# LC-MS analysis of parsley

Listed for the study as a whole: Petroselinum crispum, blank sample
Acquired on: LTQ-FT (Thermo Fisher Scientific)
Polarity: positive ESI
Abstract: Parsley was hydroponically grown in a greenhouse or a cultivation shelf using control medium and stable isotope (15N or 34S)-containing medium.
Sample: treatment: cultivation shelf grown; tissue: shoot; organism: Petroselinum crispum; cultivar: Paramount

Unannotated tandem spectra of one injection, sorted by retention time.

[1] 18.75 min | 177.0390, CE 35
mz 94.9191 abund 5; mz 129.0111 abund 7; mz 140.9165 abund 100; mz 158.8033 abund 5

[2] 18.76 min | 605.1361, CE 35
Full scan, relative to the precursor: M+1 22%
mz 265.2410 abund 2; mz 397.1954 abund 100; mz 471.0348 abund 6; mz 558.5670 abund 3; mz 586.9277 abund 3

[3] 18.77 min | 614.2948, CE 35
mz 359.2365 abund 7; mz 392.2119 abund 14; mz 405.7941 abund 35; mz 438.0914 abund 100; mz 444.0422 abund 5; mz 481.0632 abund 4; mz 493.0901 abund 17; mz 523.2077 abund 5; mz 528.5257 abund 4; mz 550.0818 abund 24; mz 551.8264 abund 19; mz 561.2446 abund 4; mz 568.1340 abund 13

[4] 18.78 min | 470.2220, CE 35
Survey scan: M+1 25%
mz 245.2953 abund 12; mz 262.9716 abund 4; mz 276.9754 abund 8; mz 289.2173 abund 4; mz 301.1120 abund 2; mz 319.0794 abund 3; mz 323.0302 abund 22; mz 335.1225 abund 5; mz 337.0961 abund 5; mz 338.9972 abund 2; mz 347.0943 abund 4; mz 357.4181 abund 2; mz 361.2291 abund 2; mz 367.1395 abund 4; mz 379.1250 abund 15; mz 407.1374 abund 8; mz 425.0834 abund 100; mz 453.0806 abund 7

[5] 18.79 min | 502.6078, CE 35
mz 154.9904 abund 18; mz 235.9103 abund 54; mz 281.8766 abund 23; mz 288.1439 abund 25; mz 293.2151 abund 29; mz 294.0126 abund 23; mz 326.1404 abund 19; mz 332.1860 abund 77; mz 338.0696 abund 38; mz 340.2358 abund 28; mz 354.0377 abund 100; mz 367.0531 abund 31; mz 367.8865 abund 23; mz 380.9644 abund 22; mz 396.2039 abund 41; mz 398.0210 abund 64; mz 404.2154 abund 36; mz 442.1903 abund 41; mz 456.1603 abund 15; mz 483.7502 abund 35; mz 484.3705 abund 36; mz 485.2073 abund 48

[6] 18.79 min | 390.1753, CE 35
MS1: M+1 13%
mz 144.9251 abund 4; mz 158.1004 abund 3; mz 162.9834 abund 14; mz 165.2076 abund 5; mz 182.1219 abund 70; mz 208.8566 abund 10; mz 227.9659 abund 7; mz 243.8634 abund 3; mz 263.0305 abund 3; mz 277.1088 abund 5; mz 286.0222 abund 100; mz 286.8443 abund 9; mz 294.6796 abund 4; mz 302.1402 abund 26; mz 318.9113 abund 3; mz 323.9836 abund 6; mz 326.2332 abund 2; mz 327.2582 abund 2; mz 348.7935 abund 3; mz 361.8329 abund 6; mz 365.1178 abund 8; mz 372.3927 abund 8

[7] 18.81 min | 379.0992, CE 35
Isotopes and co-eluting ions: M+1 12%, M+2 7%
mz 135.8579 abund 25; mz 180.9967 abund 58; mz 197.1932 abund 19; mz 231.1582 abund 60; mz 246.2630 abund 27; mz 247.2794 abund 72; mz 248.1119 abund 37; mz 270.9771 abund 59; mz 276.1620 abund 26; mz 277.1174 abund 25; mz 289.0297 abund 71; mz 290.6870 abund 100; mz 301.0420 abund 68; mz 313.1662 abund 74; mz 319.2092 abund 21; mz 332.0882 abund 31; mz 333.3471 abund 36; mz 334.1168 abund 81; mz 337.1487 abund 20; mz 343.2087 abund 41; mz 348.1434 abund 23; mz 361.0674 abund 49

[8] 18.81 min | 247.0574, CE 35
mz 86.0326 abund 11; mz 142.9635 abund 5; mz 144.9460 abund 7; mz 149.1808 abund 6; mz 153.0948 abund 5; mz 157.1327 abund 4; mz 158.9849 abund 6; mz 166.8417 abund 6; mz 174.9950 abund 7; mz 182.9170 abund 10; mz 187.0807 abund 14; mz 201.0679 abund 65; mz 203.0971 abund 6; mz 205.0534 abund 7; mz 206.0872 abund 5; mz 211.1910 abund 12; mz 216.8350 abund 6; mz 218.9882 abund 18; mz 227.9803 abund 6; mz 229.0189 abund 100; mz 230.1444 abund 6; mz 232.0634 abund 29

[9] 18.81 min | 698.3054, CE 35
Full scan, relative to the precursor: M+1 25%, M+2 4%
mz 360.3898 abund 13; mz 524.2316 abund 5; mz 530.1705 abund 100; mz 534.9359 abund 7; mz 582.2158 abund 14; mz 584.3217 abund 7; mz 601.9720 abund 10; mz 638.4674 abund 16

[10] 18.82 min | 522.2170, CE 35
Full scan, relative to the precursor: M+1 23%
mz 165.0959 abund 16; mz 166.1204 abund 12; mz 182.0646 abund 100; mz 183.0676 abund 55; mz 238.8377 abund 2; mz 314.8211 abund 5; mz 352.8359 abund 10; mz 361.0836 abund 3; mz 476.9247 abund 3

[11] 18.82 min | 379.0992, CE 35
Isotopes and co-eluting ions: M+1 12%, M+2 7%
mz 199.0268 abund 5; mz 201.1262 abund 25; mz 219.0432 abund 27; mz 233.0709 abund 10; mz 234.0421 abund 3; mz 243.1649 abund 2; mz 247.0390 abund 8; mz 250.9697 abund 6; mz 272.2279 abund 3; mz 289.2834 abund 3; mz 291.0792 abund 5; mz 316.2319 abund 4; mz 317.9220 abund 2; mz 319.1704 abund 21; mz 321.2089 abund 3; mz 321.8245 abund 3; mz 336.2178 abund 2; mz 345.0039 abund 26; mz 357.0992 abund 4; mz 363.0878 abund 100

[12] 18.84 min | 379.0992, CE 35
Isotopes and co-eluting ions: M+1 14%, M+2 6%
mz 130.0011 abund 24; mz 180.9988 abund 37; mz 202.1229 abund 11; mz 231.1673 abund 9; mz 242.9003 abund 9; mz 246.9499 abund 100; mz 248.1572 abund 23; mz 272.2361 abund 10; mz 273.0428 abund 16; mz 274.3043 abund 22; mz 276.9200 abund 32; mz 288.8372 abund 57; mz 296.3582 abund 9; mz 307.0408 abund 9; mz 318.8954 abund 22; mz 332.0311 abund 11; mz 333.0867 abund 73; mz 334.2226 abund 16; mz 342.9837 abund 10; mz 347.8714 abund 16; mz 360.1975 abund 39; mz 361.1193 abund 97

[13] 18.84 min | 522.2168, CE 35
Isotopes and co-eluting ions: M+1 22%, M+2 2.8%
mz 146.8722 abund 2; mz 164.9732 abund 40; mz 165.9836 abund 17; mz 182.1163 abund 100; mz 183.0789 abund 64; mz 271.8747 abund 4; mz 314.1409 abund 4; mz 347.0271 abund 2; mz 352.1458 abund 4; mz 353.1741 abund 5; mz 361.2128 abund 4; mz 395.1605 abund 2; mz 402.0522 abund 3; mz 419.2478 abund 8; mz 423.2510 abund 3; mz 424.9395 abund 4; mz 474.9370 abund 3

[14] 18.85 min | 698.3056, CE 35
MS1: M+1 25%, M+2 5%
mz 348.1036 abund 80; mz 359.1295 abund 27; mz 360.2665 abund 59; mz 491.7551 abund 11; mz 524.9948 abund 6; mz 530.2950 abund 100; mz 681.8758 abund 12

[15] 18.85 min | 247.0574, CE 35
mz 126.8940 abund 4; mz 141.1051 abund 3; mz 160.9462 abund 4; mz 163.1331 abund 3; mz 169.0248 abund 3; mz 173.0593 abund 3; mz 175.1217 abund 6; mz 182.9537 abund 6; mz 185.1083 abund 6; mz 187.1456 abund 14; mz 189.1729 abund 4; mz 191.0325 abund 5; mz 201.0565 abund 49; mz 203.1061 abund 6; mz 204.9631 abund 9; mz 211.0908 abund 5; mz 216.9689 abund 8; mz 219.1300 abund 14; mz 227.2850 abund 3; mz 229.1366 abund 100; mz 232.0231 abund 18; mz 237.9731 abund 8

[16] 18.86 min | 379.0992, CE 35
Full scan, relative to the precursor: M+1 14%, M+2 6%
mz 178.9294 abund 3; mz 200.9252 abund 41; mz 217.1968 abund 3; mz 219.0786 abund 27; mz 232.1588 abund 4; mz 241.1896 abund 3; mz 247.0641 abund 10; mz 251.0394 abund 7; mz 263.1404 abund 3; mz 265.1238 abund 7; mz 276.9030 abund 4; mz 284.2395 abund 4; mz 291.1923 abund 11; mz 319.0952 abund 22; mz 320.9568 abund 3; mz 335.2294 abund 7; mz 336.0053 abund 10; mz 336.9771 abund 7; mz 345.0858 abund 27; mz 351.0211 abund 3; mz 353.2679 abund 4; mz 363.0536 abund 100

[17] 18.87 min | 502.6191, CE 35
mz 187.1978 abund 15; mz 294.2821 abund 54; mz 304.0969 abund 27; mz 311.1364 abund 16; mz 321.9156 abund 19; mz 323.0910 abund 66; mz 332.3263 abund 17; mz 340.1880 abund 23; mz 355.9314 abund 17; mz 368.0623 abund 66; mz 369.3550 abund 23; mz 382.2721 abund 19; mz 390.1139 abund 48; mz 398.1356 abund 35; mz 399.1466 abund 37; mz 404.0611 abund 22; mz 405.8462 abund 63; mz 412.8290 abund 100; mz 439.6536 abund 47; mz 457.1761 abund 66; mz 458.4320 abund 35; mz 465.9298 abund 53

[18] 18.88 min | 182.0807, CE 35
mz 136.0066 abund 24; mz 164.9577 abund 100

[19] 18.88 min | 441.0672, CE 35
mz 265.1375 abund 5; mz 291.1728 abund 2; mz 292.0898 abund 3; mz 293.0539 abund 2; mz 307.0810 abund 18; mz 320.0935 abund 2; mz 336.8022 abund 4; mz 349.0237 abund 4; mz 351.1113 abund 3; mz 352.8152 abund 5; mz 354.8809 abund 4; mz 377.1393 abund 9; mz 379.1290 abund 3; mz 381.0218 abund 4; mz 385.7974 abund 3; mz 395.0787 abund 100; mz 395.9462 abund 4; mz 422.5035 abund 10; mz 423.3324 abund 12

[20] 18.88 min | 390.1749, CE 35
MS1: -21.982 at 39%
mz 123.0340 abund 6; mz 141.0105 abund 6; mz 145.0941 abund 8; mz 163.0362 abund 6; mz 165.0467 abund 14; mz 182.0228 abund 80; mz 226.1646 abund 4; mz 254.0096 abund 3; mz 286.1010 abund 100; mz 286.8624 abund 5; mz 294.2014 abund 6; mz 302.1608 abund 62; mz 324.1762 abund 7; mz 329.2050 abund 4; mz 332.1300 abund 4; mz 337.0600 abund 13; mz 345.0790 abund 5; mz 354.2782 abund 6; mz 360.1252 abund 4; mz 365.0150 abund 5; mz 366.7760 abund 4; mz 372.0859 abund 8

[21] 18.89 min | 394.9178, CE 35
mz 247.0709 abund 4; mz 258.9444 abund 2; mz 261.1602 abund 2; mz 290.1343 abund 2; mz 305.0741 abund 2; mz 306.9896 abund 3; mz 331.1441 abund 2; mz 333.1868 abund 3; mz 348.9702 abund 6; mz 359.1082 abund 3; mz 364.1328 abund 5; mz 365.1467 abund 100; mz 377.0247 abund 8

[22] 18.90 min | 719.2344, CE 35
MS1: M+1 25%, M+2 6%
mz 358.2571 abund 32; mz 496.2034 abund 47; mz 549.9760 abund 75; mz 559.6140 abund 27; mz 586.1409 abund 25; mz 588.1964 abund 10; mz 622.3247 abund 60; mz 655.6553 abund 100; mz 675.6067 abund 35; mz 702.3101 abund 30

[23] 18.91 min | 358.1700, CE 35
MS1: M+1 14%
mz 115.0344 abund 4; mz 115.9023 abund 3; mz 209.9660 abund 10; mz 226.0339 abund 4; mz 227.1343 abund 3; mz 260.0620 abund 14; mz 269.1094 abund 5; mz 270.2613 abund 4; mz 272.0802 abund 2; mz 277.9055 abund 5; mz 294.3578 abund 11; mz 295.1354 abund 65; mz 295.9782 abund 100; mz 297.1116 abund 5; mz 312.3867 abund 3; mz 313.0401 abund 5; mz 317.7599 abund 4; mz 341.7116 abund 59

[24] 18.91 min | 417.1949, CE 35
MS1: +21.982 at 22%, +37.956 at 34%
mz 158.8553 abund 7; mz 178.0916 abund 32; mz 182.0887 abund 14; mz 208.9404 abund 13; mz 247.0932 abund 31; mz 259.1806 abund 8; mz 268.7743 abund 51; mz 282.8492 abund 8; mz 285.7443 abund 10; mz 304.7953 abund 9; mz 329.2674 abund 25; mz 345.1663 abund 33; mz 355.2639 abund 13; mz 357.0867 abund 25; mz 370.8739 abund 33; mz 374.0661 abund 31; mz 376.1228 abund 12; mz 395.2552 abund 11; mz 396.0299 abund 13; mz 399.0783 abund 100; mz 399.7165 abund 20; mz 400.3882 abund 13

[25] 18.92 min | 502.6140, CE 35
mz 247.0463 abund 6; mz 293.1168 abund 21; mz 294.0811 abund 100; mz 294.9943 abund 13; mz 311.0170 abund 13; mz 329.8764 abund 12; mz 332.2862 abund 49; mz 343.8807 abund 7; mz 354.2732 abund 10; mz 367.8071 abund 21; mz 369.3102 abund 24; mz 372.7376 abund 9; mz 389.1446 abund 29; mz 396.1149 abund 9; mz 397.0736 abund 12; mz 398.1543 abund 87; mz 398.8513 abund 5; mz 414.2356 abund 12; mz 442.0859 abund 10; mz 456.1133 abund 6; mz 482.2331 abund 11; mz 485.1931 abund 6

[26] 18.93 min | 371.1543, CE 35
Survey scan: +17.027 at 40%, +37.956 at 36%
mz 126.9273 abund 15; mz 217.1290 abund 8; mz 233.0962 abund 9; mz 237.0794 abund 100; mz 240.8381 abund 10; mz 250.9193 abund 31; mz 254.9984 abund 26; mz 266.7898 abund 9; mz 275.2405 abund 14; mz 280.9329 abund 58; mz 290.8262 abund 23; mz 297.0907 abund 13; mz 304.9320 abund 15; mz 308.9954 abund 75; mz 310.9942 abund 21; mz 325.0400 abund 87; mz 325.9546 abund 10; mz 326.9611 abund 19; mz 335.3511 abund 10; mz 340.9177 abund 14; mz 353.1548 abund 83; mz 355.2413 abund 92

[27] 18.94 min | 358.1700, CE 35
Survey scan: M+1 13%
mz 114.9783 abund 9; mz 150.1351 abund 4; mz 162.9505 abund 3; mz 179.0298 abund 2; mz 226.0960 abund 4; mz 258.0040 abund 8; mz 258.8858 abund 40; mz 294.3555 abund 35; mz 295.0711 abund 100; mz 339.9164 abund 13; mz 340.7422 abund 55

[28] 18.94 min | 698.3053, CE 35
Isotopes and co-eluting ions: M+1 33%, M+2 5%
mz 295.0125 abund 10; mz 358.1509 abund 46; mz 488.4019 abund 9; mz 547.9260 abund 44; mz 550.3212 abund 17; mz 563.8204 abund 100; mz 607.1458 abund 72; mz 630.4549 abund 29; mz 679.9260 abund 45

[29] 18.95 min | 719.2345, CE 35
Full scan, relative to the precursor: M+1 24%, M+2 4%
mz 380.1690 abund 31; mz 527.8038 abund 21; mz 549.4371 abund 100; mz 550.4525 abund 9; mz 587.8221 abund 11; mz 591.1356 abund 25; mz 702.8503 abund 68

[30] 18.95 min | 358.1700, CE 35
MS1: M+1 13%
mz 115.0308 abund 7; mz 208.8636 abund 9; mz 209.9260 abund 6; mz 225.9849 abund 4; mz 255.1192 abund 3; mz 257.8408 abund 4; mz 258.7840 abund 11; mz 259.8742 abund 18; mz 271.1066 abund 3; mz 278.2354 abund 6; mz 283.3015 abund 2; mz 294.7963 abund 46; mz 295.9253 abund 100; mz 314.3219 abund 3; mz 341.1640 abund 16; mz 341.8651 abund 47

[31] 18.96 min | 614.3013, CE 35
mz 260.0925 abund 15; mz 271.0715 abund 42; mz 292.1047 abund 75; mz 332.1373 abund 17; mz 394.9222 abund 88; mz 431.9868 abund 55; mz 436.7863 abund 40; mz 438.1332 abund 100; mz 440.1349 abund 30; mz 444.5292 abund 35; mz 452.1324 abund 54; mz 464.7888 abund 37; mz 479.7059 abund 69; mz 493.1023 abund 99; mz 526.8956 abund 31; mz 542.8614 abund 59; mz 567.4662 abund 29; mz 578.0503 abund 37

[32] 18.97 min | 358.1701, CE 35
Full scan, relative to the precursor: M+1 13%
mz 114.9395 abund 7; mz 150.0764 abund 3; mz 162.9525 abund 2; mz 178.8372 abund 4; mz 208.8462 abund 20; mz 226.0300 abund 5; mz 240.9726 abund 2; mz 258.8446 abund 41; mz 295.0684 abund 100; mz 340.1731 abund 21; mz 340.8375 abund 48

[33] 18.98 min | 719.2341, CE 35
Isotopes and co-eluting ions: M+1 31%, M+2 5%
mz 234.8143 abund 100; mz 362.3661 abund 52; mz 379.0628 abund 42; mz 497.2446 abund 80; mz 584.9756 abund 65; mz 586.0750 abund 25; mz 621.2507 abund 31; mz 660.1219 abund 66

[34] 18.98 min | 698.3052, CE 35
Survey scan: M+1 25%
mz 316.1914 abund 36; mz 357.0701 abund 12; mz 369.0447 abund 27; mz 521.8575 abund 47; mz 550.2492 abund 25; mz 564.2305 abund 100; mz 567.1655 abund 20; mz 617.8923 abund 32

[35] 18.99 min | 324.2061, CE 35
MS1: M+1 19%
mz 212.1369 abund 3; mz 268.1707 abund 100

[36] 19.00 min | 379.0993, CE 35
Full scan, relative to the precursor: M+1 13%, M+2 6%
mz 182.1818 abund 19; mz 202.9665 abund 26; mz 231.0898 abund 54; mz 247.0877 abund 100; mz 251.0806 abund 26; mz 265.9943 abund 11; mz 269.2833 abund 18; mz 271.0687 abund 12; mz 276.9887 abund 14; mz 290.3113 abund 34; mz 305.2413 abund 32; mz 313.1219 abund 30; mz 314.7852 abund 37; mz 318.8254 abund 11; mz 322.2409 abund 20; mz 331.3886 abund 27; mz 332.1242 abund 12; mz 335.3279 abund 22; mz 336.1523 abund 19; mz 350.3474 abund 54; mz 361.2353 abund 27; mz 362.1942 abund 49

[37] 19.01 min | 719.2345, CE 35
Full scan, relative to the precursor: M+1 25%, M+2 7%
mz 497.1518 abund 17; mz 557.4301 abund 42; mz 585.0914 abund 41; mz 621.1037 abund 23; mz 675.6282 abund 29; mz 680.4444 abund 73; mz 682.3223 abund 100; mz 691.8466 abund 47

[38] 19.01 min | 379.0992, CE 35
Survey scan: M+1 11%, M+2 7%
mz 177.2089 abund 3; mz 195.2290 abund 3; mz 200.9617 abund 18; mz 218.9117 abund 22; mz 233.0260 abund 8; mz 244.9434 abund 2; mz 246.8732 abund 3; mz 251.1811 abund 6; mz 262.9638 abund 5; mz 270.1166 abund 3; mz 291.1088 abund 12; mz 292.0466 abund 2; mz 313.8572 abund 2; mz 318.8040 abund 23; mz 321.1045 abund 5; mz 324.9920 abund 3; mz 334.1426 abund 7; mz 335.1194 abund 6; mz 336.0811 abund 5; mz 337.2024 abund 5; mz 344.9784 abund 21; mz 363.0093 abund 100

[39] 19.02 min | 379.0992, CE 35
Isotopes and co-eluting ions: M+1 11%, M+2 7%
mz 184.8688 abund 9; mz 187.9483 abund 10; mz 229.0580 abund 13; mz 231.0437 abund 12; mz 234.2712 abund 7; mz 245.1256 abund 7; mz 247.1495 abund 100; mz 249.9235 abund 6; mz 255.9901 abund 7; mz 277.2363 abund 12; mz 306.3742 abund 7; mz 308.2959 abund 7; mz 313.0311 abund 15; mz 317.2077 abund 6; mz 320.3907 abund 8; mz 321.1369 abund 9; mz 324.1210 abund 12; mz 336.2913 abund 8; mz 350.2310 abund 7; mz 351.0044 abund 6; mz 360.9846 abund 11; mz 361.9667 abund 9

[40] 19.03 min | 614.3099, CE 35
mz 303.1756 abund 32; mz 331.8892 abund 9; mz 353.7218 abund 38; mz 390.3077 abund 20; mz 394.4487 abund 43; mz 406.4474 abund 15; mz 419.0336 abund 56; mz 436.4310 abund 16; mz 438.1584 abund 55; mz 439.1832 abund 19; mz 451.7726 abund 34; mz 462.1719 abund 18; mz 480.0860 abund 12; mz 480.8812 abund 40; mz 482.3108 abund 21; mz 483.9521 abund 49; mz 541.7968 abund 100; mz 551.0405 abund 17; mz 576.2398 abund 19; mz 579.7065 abund 26; mz 586.4587 abund 74; mz 596.4938 abund 12

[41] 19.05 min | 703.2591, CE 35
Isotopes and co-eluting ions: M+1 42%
mz 305.0394 abund 14; mz 337.1472 abund 31; mz 339.1790 abund 21; mz 363.1838 abund 15; mz 435.1389 abund 10; mz 449.7737 abund 21; mz 479.1058 abund 8; mz 495.1004 abund 9; mz 516.1353 abund 26; mz 531.4261 abund 77; mz 532.6018 abund 81; mz 537.4039 abund 40; mz 541.5065 abund 19; mz 567.0534 abund 8; mz 569.1863 abund 100; mz 657.0324 abund 87; mz 675.3420 abund 29

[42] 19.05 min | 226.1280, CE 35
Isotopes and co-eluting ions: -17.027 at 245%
mz 163.0572 abund 6; mz 180.0937 abund 4; mz 198.1107 abund 3; mz 208.0926 abund 27; mz 208.9411 abund 100; mz 209.9492 abund 2

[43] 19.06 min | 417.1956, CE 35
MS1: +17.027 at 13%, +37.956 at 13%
mz 162.8735 abund 38; mz 186.9442 abund 32; mz 220.1681 abund 42; mz 260.1840 abund 33; mz 274.2531 abund 22; mz 288.2125 abund 58; mz 301.1152 abund 98; mz 302.3614 abund 39; mz 304.9417 abund 31; mz 311.0786 abund 75; mz 312.9724 abund 33; mz 329.1796 abund 26; mz 339.0247 abund 19; mz 358.3582 abund 28; mz 371.3538 abund 100; mz 374.1729 abund 41; mz 375.9632 abund 71; mz 379.1196 abund 31; mz 381.0700 abund 45; mz 396.7687 abund 32; mz 398.9099 abund 60; mz 400.2710 abund 20

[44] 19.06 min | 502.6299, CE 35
mz 249.0567 abund 16; mz 259.1619 abund 22; mz 285.0712 abund 15; mz 293.1476 abund 19; mz 294.1095 abund 19; mz 306.7899 abund 21; mz 307.9691 abund 56; mz 311.2056 abund 19; mz 319.9882 abund 24; mz 322.1917 abund 48; mz 326.9807 abund 13; mz 340.3454 abund 18; mz 365.2878 abund 12; mz 367.1900 abund 20; mz 368.1080 abund 29; mz 398.0340 abund 30; mz 404.1252 abund 37; mz 410.0229 abund 16; mz 456.2855 abund 19; mz 474.1624 abund 24; mz 484.3093 abund 34; mz 485.2696 abund 100

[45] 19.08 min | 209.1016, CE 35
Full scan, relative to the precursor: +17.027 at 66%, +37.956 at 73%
mz 125.0660 abund 3; mz 139.1292 abund 3; mz 144.9805 abund 9; mz 162.8875 abund 100; mz 165.1611 abund 3; mz 166.9666 abund 7; mz 167.9651 abund 10; mz 177.1142 abund 5; mz 181.1486 abund 13; mz 191.0491 abund 37; mz 193.0718 abund 5

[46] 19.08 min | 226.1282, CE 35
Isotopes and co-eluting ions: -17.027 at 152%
mz 119.9611 abund 2; mz 162.9228 abund 11; mz 180.1460 abund 5; mz 198.1612 abund 2; mz 208.2011 abund 31; mz 208.9469 abund 100

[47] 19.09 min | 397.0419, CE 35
mz 186.9806 abund 4; mz 216.9719 abund 3; mz 249.0341 abund 52; mz 260.9878 abund 40; mz 263.0286 abund 61; mz 273.0676 abund 8; mz 279.0008 abund 4; mz 280.9462 abund 44; mz 288.9853 abund 10; mz 290.9487 abund 4; mz 306.8743 abund 100; mz 309.1317 abund 11; mz 315.1051 abund 5; mz 333.0690 abund 4; mz 335.1469 abund 64; mz 351.0229 abund 59; mz 351.8603 abund 4; mz 353.0730 abund 7; mz 360.8462 abund 8; mz 366.2731 abund 5; mz 367.1510 abund 14; mz 378.9980 abund 67

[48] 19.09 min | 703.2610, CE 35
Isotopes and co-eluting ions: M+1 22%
mz 363.4173 abund 100; mz 399.6929 abund 46; mz 492.5387 abund 32; mz 537.1334 abund 39; mz 550.4946 abund 79; mz 568.1506 abund 18; mz 571.4726 abund 25; mz 573.1956 abund 22; mz 588.3224 abund 15; mz 615.8388 abund 65; mz 641.4135 abund 15; mz 643.6796 abund 77; mz 685.2446 abund 71

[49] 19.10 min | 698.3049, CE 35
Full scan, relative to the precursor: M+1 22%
mz 369.0695 abund 16; mz 377.1478 abund 38; mz 394.8070 abund 10; mz 430.8293 abund 31; mz 490.9839 abund 41; mz 525.1649 abund 13; mz 551.0447 abund 5; mz 555.0527 abund 20; mz 595.5356 abund 49; mz 601.1706 abund 18; mz 663.1457 abund 19; mz 678.9335 abund 100

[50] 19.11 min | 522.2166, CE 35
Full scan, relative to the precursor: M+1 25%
mz 164.9590 abund 16; mz 182.0029 abund 100; mz 314.0954 abund 2

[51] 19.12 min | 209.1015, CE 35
mz 144.8997 abund 10; mz 149.0983 abund 2; mz 162.9350 abund 100; mz 167.8943 abund 9; mz 173.0567 abund 3; mz 181.0566 abund 9; mz 191.0497 abund 41; mz 192.9519 abund 4

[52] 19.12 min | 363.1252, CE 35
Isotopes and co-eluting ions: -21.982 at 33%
mz 200.2355 abund 17; mz 231.1204 abund 82; mz 247.2095 abund 14; mz 257.2764 abund 19; mz 273.1481 abund 99; mz 275.1487 abund 53; mz 281.3388 abund 91; mz 282.2234 abund 19; mz 283.0668 abund 24; mz 289.3322 abund 16; mz 290.9482 abund 18; mz 301.1103 abund 97; mz 303.0297 abund 25; mz 315.1174 abund 58; mz 317.1523 abund 29; mz 319.3169 abund 19; mz 333.2328 abund 40; mz 344.2857 abund 44; mz 344.9644 abund 100; mz 346.2733 abund 12; mz 354.2190 abund 20; mz 354.9539 abund 17

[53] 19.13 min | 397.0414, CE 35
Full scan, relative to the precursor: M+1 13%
mz 216.9640 abund 3; mz 218.8114 abund 2; mz 248.9158 abund 37; mz 261.0424 abund 42; mz 263.0042 abund 57; mz 272.9520 abund 9; mz 277.0237 abund 4; mz 278.7988 abund 3; mz 280.8962 abund 38; mz 285.0487 abund 2; mz 289.1056 abund 8; mz 306.8978 abund 100; mz 308.9980 abund 10; mz 332.9960 abund 4; mz 335.1150 abund 51; mz 350.9902 abund 49; mz 353.0247 abund 5; mz 360.8554 abund 9; mz 365.3476 abund 3; mz 366.2239 abund 9; mz 367.1850 abund 7; mz 379.0630 abund 69

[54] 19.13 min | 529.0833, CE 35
mz 395.1140 abund 100

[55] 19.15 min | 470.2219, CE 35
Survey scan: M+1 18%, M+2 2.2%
mz 276.0209 abund 8; mz 321.9732 abund 5; mz 360.0374 abund 6; mz 378.1488 abund 14; mz 424.0683 abund 100

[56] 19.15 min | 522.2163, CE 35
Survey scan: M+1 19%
mz 164.9940 abund 21; mz 182.0347 abund 100; mz 314.1746 abund 4

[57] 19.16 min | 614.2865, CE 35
mz 257.7888 abund 25; mz 356.1680 abund 15; mz 378.2535 abund 18; mz 391.6820 abund 39; mz 394.0850 abund 17; mz 395.0483 abund 6; mz 406.1321 abund 14; mz 422.0535 abund 24; mz 433.9356 abund 7; mz 438.1384 abund 41; mz 444.0846 abund 100; mz 481.0175 abund 7; mz 485.3474 abund 14; mz 509.0379 abund 28; mz 521.7506 abund 10; mz 549.6857 abund 11; mz 552.3152 abund 22; mz 556.1319 abund 14; mz 568.2316 abund 39; mz 585.6183 abund 6; mz 595.8336 abund 14; mz 596.4368 abund 9

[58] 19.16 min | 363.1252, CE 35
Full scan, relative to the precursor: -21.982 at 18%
mz 214.8892 abund 10; mz 216.8353 abund 9; mz 231.1121 abund 70; mz 245.0989 abund 13; mz 251.1646 abund 10; mz 255.0734 abund 25; mz 272.9016 abund 100; mz 275.0956 abund 31; mz 281.1182 abund 15; mz 281.7382 abund 11; mz 283.0085 abund 15; mz 301.0845 abund 76; mz 303.1188 abund 11; mz 315.1085 abund 41; mz 316.1179 abund 10; mz 317.1151 abund 24; mz 319.0820 abund 10; mz 327.1113 abund 19; mz 333.1929 abund 40; mz 335.0821 abund 12; mz 345.1529 abund 91; mz 345.9529 abund 9

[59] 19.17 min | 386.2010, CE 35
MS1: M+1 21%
mz 175.0516 abund 58; mz 208.8428 abund 84; mz 215.2522 abund 26; mz 225.8168 abund 32; mz 251.1643 abund 21; mz 259.2485 abund 77; mz 265.2934 abund 35; mz 276.9268 abund 24; mz 282.2472 abund 100; mz 288.2532 abund 31; mz 290.1750 abund 42; mz 295.1649 abund 53; mz 298.8806 abund 40; mz 319.0211 abund 22; mz 324.9856 abund 24; mz 333.1088 abund 19; mz 340.7918 abund 76; mz 356.0449 abund 19; mz 367.4336 abund 69; mz 368.2242 abund 96; mz 369.1614 abund 75; mz 377.2475 abund 72

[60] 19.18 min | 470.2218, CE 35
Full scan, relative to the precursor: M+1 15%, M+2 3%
mz 261.8380 abund 3; mz 276.0340 abund 12; mz 322.1586 abund 5; mz 336.0092 abund 3; mz 360.0763 abund 9; mz 378.1614 abund 16; mz 424.1029 abund 100

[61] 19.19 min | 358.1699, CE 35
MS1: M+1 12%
mz 127.0643 abund 3; mz 144.9417 abund 5; mz 162.9355 abund 7; mz 179.9817 abund 6; mz 198.1655 abund 6; mz 205.1338 abund 3; mz 258.8448 abund 5; mz 260.8941 abund 5; mz 271.1290 abund 5; mz 272.0609 abund 5; mz 276.7402 abund 9; mz 289.1223 abund 12; mz 294.1886 abund 15; mz 296.0443 abund 7; mz 297.0842 abund 14; mz 301.2731 abund 5; mz 306.9437 abund 9; mz 314.0271 abund 5; mz 324.2091 abund 34; mz 324.9767 abund 100; mz 342.1723 abund 7; mz 342.8141 abund 86

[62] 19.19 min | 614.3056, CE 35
mz 271.9126 abund 17; mz 282.2502 abund 9; mz 394.3633 abund 6; mz 403.1407 abund 25; mz 405.3704 abund 32; mz 436.0805 abund 20; mz 437.7654 abund 84; mz 444.2718 abund 16; mz 475.6658 abund 17; mz 484.0944 abund 27; mz 516.2554 abund 41; mz 532.1214 abund 70; mz 568.6342 abund 16; mz 595.4388 abund 100

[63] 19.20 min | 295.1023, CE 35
mz 96.8649 abund 24; mz 114.9851 abund 43; mz 127.0029 abund 6; mz 132.8598 abund 30; mz 145.0511 abund 25; mz 169.0410 abund 15; mz 174.9118 abund 18; mz 190.1125 abund 17; mz 205.0023 abund 59; mz 214.0655 abund 60; mz 220.9030 abund 8; mz 223.0244 abund 7; mz 228.0657 abund 100; mz 241.0340 abund 29; mz 249.0454 abund 19; mz 251.1541 abund 7; mz 259.0063 abund 41; mz 266.1293 abund 7; mz 267.0262 abund 9; mz 271.2812 abund 61; mz 276.9497 abund 88; mz 285.7823 abund 7
